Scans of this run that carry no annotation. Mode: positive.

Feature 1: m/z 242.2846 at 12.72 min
* 127.977;767
* 131.048;767
* 179.961;876
* 192.880;1387
* 228.070;693
* 228.894;693
* 233.899;511
* 242.288;10000

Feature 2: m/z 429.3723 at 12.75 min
* 90.979;456
* 112.116;397
* 123.114;635
* 137.097;496
* 151.075;575
* 165.091;2301
* 166.092;476
* 175.073;397
* 175.104;417
* 177.093;1171
* 187.111;456
* 190.907;674
* 191.108;417
* 192.113;873
* 205.119;774
* 219.098;476
* 219.134;456
* 247.164;496
* 252.877;417
* 261.084;575
* 289.218;814
* 317.248;516
* 374.770;674
* 383.334;734
* 386.991;456
* 424.983;555
* 427.318;833
* 429.378;10000

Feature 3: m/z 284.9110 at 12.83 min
* 80.948;1261
* 110.104;1351
* 117.976;1261
* 118.967;1802
* 135.974;1216
* 178.158;1396
* 212.881;1306
* 215.879;1711
* 220.871;1666
* 232.911;1171
* 233.903;1982
* 235.915;1126
* 239.131;1126
* 240.871;1982
* 241.270;2252
* 242.289;1396
* 243.895;1621
* 245.902;1937
* 251.909;2072
* 253.904;1757
* 261.900;10000
* 262.889;1171
* 263.888;1621
* 279.872;1216
* 279.904;3108
* 280.904;1171
* 283.190;1306
* 283.280;2252

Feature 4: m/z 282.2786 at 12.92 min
* 97.100;1140
* 115.967;1266
* 119.951;844
* 125.129;1182
* 162.078;1182
* 181.152;1097
* 192.872;970
* 193.910;1140
* 198.993;844
* 210.886;1561
* 221.226;591
* 222.234;801
* 222.881;886
* 225.113;591
* 233.900;1266
* 234.903;1224
* 240.142;801
* 240.264;1730
* 241.267;1730
* 243.891;1688
* 244.929;591
* 259.903;591
* 261.897;4092
* 263.119;1350
* 272.011;801
* 279.896;844
* 279.916;886
* 282.276;10000

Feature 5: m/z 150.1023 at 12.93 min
* 82.028;667
* 82.942;1438
* 107.972;1263
* 110.071;842
* 113.992;1123
* 123.095;1088
* 124.090;842
* 125.117;526
* 132.054;807
* 133.929;632
* 134.067;1123
* 150.105;10000

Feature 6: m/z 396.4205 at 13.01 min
* 95.087;454
* 115.963;373
* 140.065;341
* 144.138;487
* 158.957;601
* 184.889;276
* 187.098;698
* 190.905;422
* 203.025;536
* 215.019;357
* 226.950;406
* 236.922;276
* 243.269;292
* 255.038;390
* 265.076;406
* 268.956;373
* 321.116;276
* 337.114;276
* 337.302;325
* 355.710;471
* 366.817;536
* 367.048;325
* 374.208;357
* 394.164;373
* 394.196;341
* 394.212;341
* 394.409;665
* 396.421;10000

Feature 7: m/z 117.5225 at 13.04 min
* 76.933;8968
* 93.959;5863
* 115.965;10000

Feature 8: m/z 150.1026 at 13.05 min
* 80.946;1155
* 109.075;1116
* 110.070;558
* 111.065;876
* 123.971;1434
* 133.073;478
* 134.057;956
* 135.055;837
* 150.105;10000

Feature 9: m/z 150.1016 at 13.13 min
* 80.945;1285
* 90.977;964
* 107.065;714
* 108.054;786
* 110.072;822
* 111.062;750
* 111.085;857
* 116.969;1000
* 123.972;750
* 147.092;893
* 150.102;10000

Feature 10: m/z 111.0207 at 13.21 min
* 78.998;820
* 88.006;1815
* 89.002;960
* 97.010;10000
* 98.007;1885
* 100.014;1344
* 105.994;419
* 106.017;5098
* 107.011;1204
* 109.018;2705
* 111.023;454

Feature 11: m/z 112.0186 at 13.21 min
* 77.001;649
* 88.004;4094
* 89.002;1980
* 97.010;10000
* 98.008;4094
* 100.013;466
* 100.957;499
* 104.135;533
* 106.015;4941
* 107.013;1930
* 108.989;516
* 109.017;4792
* 110.017;948
* 112.017;466

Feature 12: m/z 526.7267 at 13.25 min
* 140.071;975
* 184.887;415
* 190.062;415
* 190.904;10000
* 191.094;415
* 207.098;498
* 208.914;1992
* 215.037;540
* 252.877;1038
* 262.078;415
* 284.808;457
* 287.738;457
* 298.140;436
* 316.995;415
* 320.861;602
* 355.932;457
* 358.824;477
* 378.362;519
* 379.388;436
* 459.808;436
* 460.677;540
* 484.377;477
* 503.184;664
* 506.968;519

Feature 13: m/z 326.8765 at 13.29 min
* 90.978;10000
* 145.064;1158
* 158.966;3982
* 182.065;1621
* 190.900;1898
* 222.876;1342
* 229.047;1574
* 233.904;2361
* 246.874;1389
* 251.902;2454
* 253.072;1250
* 253.128;1435
* 256.890;2454
* 258.892;2129
* 261.891;5279
* 263.891;2315
* 267.119;1621
* 271.107;2269
* 279.078;1250
* 279.911;2176
* 280.904;1805
* 281.977;1389
* 284.915;1389
* 285.065;1296
* 297.110;3936
* 302.932;1296
* 325.154;1898
* 325.292;1296

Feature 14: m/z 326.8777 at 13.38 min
* 90.976;7378
* 108.988;978
* 158.963;10000
* 177.164;978
* 180.917;933
* 210.873;1022
* 220.880;2444
* 225.102;1022
* 233.898;1644
* 235.887;1067
* 237.113;1733
* 237.917;1555
* 239.064;1333
* 241.064;1866
* 243.885;2000
* 251.918;2534
* 261.894;9600
* 263.891;1644
* 264.895;933
* 269.075;1245
* 271.097;2356
* 279.905;4221
* 283.858;1333
* 283.909;1067
* 285.118;3601
* 297.119;1111
* 302.966;978
* 325.325;1022

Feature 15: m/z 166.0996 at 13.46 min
* 80.946;1536
* 83.060;782
* 84.048;1044
* 106.073;493
* 107.965;812
* 109.074;435
* 121.074;870
* 124.087;4290
* 125.081;667
* 125.096;1218
* 126.067;812
* 126.100;667
* 127.047;696
* 133.976;840
* 148.087;898
* 150.089;638
* 166.097;10000

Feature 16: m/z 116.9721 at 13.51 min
* 76.933;968
* 116.973;10000

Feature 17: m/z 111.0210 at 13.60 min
* 78.999;1335
* 88.005;6323
* 88.999;529
* 94.064;806
* 96.954;706
* 97.011;5137
* 98.006;1864
* 99.907;428
* 101.010;756
* 104.017;756
* 106.017;10000
* 107.013;1158
* 107.929;403
* 109.019;3149
* 111.022;781

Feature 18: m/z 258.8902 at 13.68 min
* 90.976;10000
* 128.057;878
* 133.975;1756
* 145.064;1958
* 192.990;1485
* 200.048;1283
* 202.024;1216
* 202.087;1689
* 205.033;1351
* 229.055;1419
* 231.897;1351
* 239.018;1148
* 240.158;1080
* 243.038;1621
* 251.884;1148
* 257.114;2904
* 257.172;1014
* 257.267;1216

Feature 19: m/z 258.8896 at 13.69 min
* 90.976;10000
* 95.061;825
* 132.987;1116
* 146.934;1116
* 157.097;874
* 172.093;1116
* 173.025;1262
* 189.092;2233
* 189.133;1408
* 190.903;2864
* 190.967;1651
* 200.108;971
* 202.029;3155
* 217.056;1990
* 231.096;1165
* 243.082;1601
* 244.077;728
* 251.907;1651
* 257.112;1601
* 257.271;1310

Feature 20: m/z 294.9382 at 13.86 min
* 80.948;1196
* 86.056;1367
* 87.975;1324
* 90.977;10000
* 95.085;1068
* 115.964;812
* 153.161;983
* 158.964;9829
* 164.091;1111
* 165.162;940
* 170.050;1154
* 170.198;1111
* 172.080;1068
* 197.190;897
* 199.082;897
* 226.101;1068
* 226.953;9829
* 237.229;1154
* 248.983;940
* 251.124;812
* 254.263;1111
* 254.286;2008
* 255.125;1666
* 256.961;854
* 265.133;1025
* 267.041;1410
* 293.087;1196
* 293.218;897

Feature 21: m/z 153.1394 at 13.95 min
* 79.048;920
* 96.081;804
* 97.064;1035
* 110.071;1801
* 122.058;766
* 124.088;881
* 134.093;1073
* 135.057;881
* 135.092;1073
* 136.082;536
* 136.114;1877
* 153.137;10000

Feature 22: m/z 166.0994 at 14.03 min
* 80.949;368
* 83.059;844
* 84.054;823
* 109.103;823
* 110.063;390
* 121.076;541
* 121.964;433
* 123.076;390
* 124.088;3008
* 125.068;1147
* 125.083;2510
* 126.057;303
* 126.080;411
* 137.042;584
* 148.086;1450
* 149.083;801
* 149.107;433
* 150.093;844
* 166.097;10000

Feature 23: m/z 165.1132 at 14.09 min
* 80.951;1096
* 83.057;513
* 109.040;420
* 109.081;373
* 119.976;862
* 121.974;443
* 122.085;886
* 123.065;303
* 124.085;3777
* 125.080;2588
* 125.113;373
* 135.970;326
* 138.104;1235
* 148.089;699
* 149.085;1072
* 165.111;10000

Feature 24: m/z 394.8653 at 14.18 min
* 80.944;745
* 83.065;1175
* 90.976;5186
* 135.004;717
* 158.965;1633
* 172.978;487
* 184.889;1433
* 199.008;487
* 213.071;630
* 226.914;573
* 226.952;10000
* 228.962;659
* 232.137;544
* 240.907;630
* 257.031;630
* 260.977;487
* 278.200;688
* 326.941;688
* 352.976;974
* 393.171;630
* 393.218;1175
* 393.305;1232

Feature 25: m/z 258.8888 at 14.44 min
* 90.950;1429
* 90.977;10000
* 124.079;1048
* 131.052;1429
* 149.129;762
* 173.092;1048
* 177.054;905
* 178.124;905
* 188.082;1143
* 199.045;1239
* 199.095;1000
* 201.111;1334
* 205.062;1525
* 213.057;1143
* 216.078;857
* 217.046;809
* 227.076;1572
* 229.051;524
* 241.161;1000
* 243.036;619
* 257.141;857

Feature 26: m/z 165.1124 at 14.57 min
* 83.059;1357
* 122.097;665
* 124.091;1329
* 125.083;526
* 125.109;471
* 136.098;471
* 137.070;582
* 147.094;1329
* 148.077;1108
* 149.086;942
* 165.111;10000

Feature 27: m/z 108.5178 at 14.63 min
* 86.502;3178
* 99.514;10000
* 108.518;6356

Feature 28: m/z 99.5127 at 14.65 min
* 88.005;4258
* 88.998;506
* 97.010;10000
* 98.006;1569

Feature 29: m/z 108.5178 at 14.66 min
* 86.009;1140
* 87.005;5967
* 88.005;1248
* 96.010;4358
* 97.010;2043
* 98.015;10000
* 99.009;488
* 101.984;669
* 104.033;452
* 104.889;561
* 105.008;1157
* 106.015;1791

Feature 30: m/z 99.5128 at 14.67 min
* 79.000;529
* 87.004;416
* 88.005;3074
* 89.001;486
* 97.010;10000
* 98.006;1356

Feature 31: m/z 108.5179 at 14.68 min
* 77.999;855
* 79.017;464
* 86.009;652
* 86.026;536
* 87.005;10000
* 95.012;1174
* 95.031;522
* 96.010;5767
* 98.014;6958
* 105.016;1014
* 106.015;1116
* 107.014;710

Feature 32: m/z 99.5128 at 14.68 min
* 74.941;606
* 87.005;1759
* 88.005;2183
* 89.002;471
* 92.947;548
* 96.010;1798
* 97.010;10000
* 98.009;1914

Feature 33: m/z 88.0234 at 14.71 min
* 74.936;9692
* 78.000;10000

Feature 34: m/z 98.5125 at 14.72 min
* 77.999;771
* 82.016;403
* 86.007;1411
* 87.005;6748
* 90.949;1388
* 96.010;10000
* 97.009;1506

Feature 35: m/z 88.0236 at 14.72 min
* 77.998;4636
* 82.996;3189
* 86.007;10000

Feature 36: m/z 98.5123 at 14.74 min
* 87.004;10000
* 95.015;628
* 96.009;7808
* 97.010;2250

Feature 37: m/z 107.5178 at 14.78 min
* 78.930;627
* 86.007;5679
* 87.004;1603
* 95.012;10000
* 96.011;3135
* 97.955;523
* 98.012;1185
* 104.017;1881
* 105.014;975

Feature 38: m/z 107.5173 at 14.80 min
* 86.006;7222
* 87.005;2444
* 88.999;1222
* 95.011;10000
* 96.012;1888
* 98.018;1500
* 105.013;1777

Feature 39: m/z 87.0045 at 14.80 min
* 77.003;2632
* 77.999;4135
* 87.005;10000

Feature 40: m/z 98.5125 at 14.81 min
* 78.001;728
* 86.008;480
* 87.004;8320
* 90.948;1062
* 96.009;10000
* 97.008;458

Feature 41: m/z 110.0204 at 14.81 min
* 77.999;507
* 87.005;10000
* 96.010;7583
* 98.014;574
* 99.013;2449
* 105.015;756
* 110.020;964

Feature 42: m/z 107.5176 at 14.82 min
* 77.004;812
* 86.007;3682
* 87.003;1421
* 90.948;609
* 95.012;10000
* 96.009;2581
* 99.011;667

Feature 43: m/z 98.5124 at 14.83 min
* 77.999;699
* 87.005;9736
* 90.947;641
* 96.010;10000

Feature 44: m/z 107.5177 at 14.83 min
* 77.999;742
* 78.997;1908
* 79.940;848
* 86.006;10000
* 87.887;601
* 88.949;989
* 94.060;495
* 95.012;6538
* 96.010;636
* 96.917;1131
* 97.953;2014
* 98.013;954
* 98.954;636

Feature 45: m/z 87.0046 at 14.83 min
* 77.001;791
* 85.003;2159
* 87.005;10000

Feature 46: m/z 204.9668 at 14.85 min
* 108.960;2115
* 113.962;2115
* 114.971;5000
* 128.951;3845
* 129.062;1827
* 131.971;2307
* 145.929;2212
* 146.959;1923
* 150.985;3364
* 157.965;2788
* 159.957;1827
* 160.018;3076
* 160.054;2693
* 163.937;4905
* 165.114;2115
* 169.026;3269
* 172.028;3076
* 173.097;1827
* 175.020;2115
* 179.971;2595
* 181.950;2981
* 182.936;3557
* 186.955;1923
* 192.008;2307
* 192.042;10000
* 195.977;2115
* 202.951;3076
* 204.965;4424

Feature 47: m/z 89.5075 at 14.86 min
* 77.999;449
* 86.008;535
* 87.004;10000

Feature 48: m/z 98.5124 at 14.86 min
* 78.001;626
* 87.004;10000
* 90.947;494
* 95.012;488
* 96.010;9658

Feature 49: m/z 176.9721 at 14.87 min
* 88.952;891
* 113.965;931
* 114.947;810
* 114.973;3279
* 124.965;769
* 128.951;2389
* 131.957;1335
* 135.907;1093
* 135.942;850
* 135.969;931
* 141.958;1133
* 142.965;729
* 146.957;850
* 149.972;931
* 153.954;2632
* 153.982;1133
* 158.963;3643
* 159.063;1174
* 159.965;850
* 160.969;891
* 162.970;688
* 172.980;445
* 173.064;891
* 174.026;1093
* 176.973;10000

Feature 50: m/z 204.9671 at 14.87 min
* 114.971;1141
* 119.950;912
* 129.073;1368
* 131.974;1787
* 145.926;912
* 146.960;1597
* 154.980;875
* 155.051;989
* 160.017;2206
* 160.187;875
* 163.935;1521
* 165.973;1103
* 166.942;950
* 169.022;1027
* 172.027;3042
* 175.042;912
* 176.960;1255
* 181.035;1293
* 181.954;2319
* 183.034;1064
* 183.174;875
* 185.059;2585
* 186.082;1216
* 192.038;10000
* 193.046;1216
* 194.978;1787
* 199.988;912
* 204.966;989

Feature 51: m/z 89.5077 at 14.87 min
* 86.007;501
* 87.005;10000

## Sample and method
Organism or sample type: Citrus sinensis
MS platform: maXis 4G
Preparation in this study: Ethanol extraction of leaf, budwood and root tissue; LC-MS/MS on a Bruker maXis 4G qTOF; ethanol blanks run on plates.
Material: Leaf
Disease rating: 2.5
Strain: Valencia scion
Extract: ethanol
Genotype: rootstock Swingle
Setting: orchard grove
Study: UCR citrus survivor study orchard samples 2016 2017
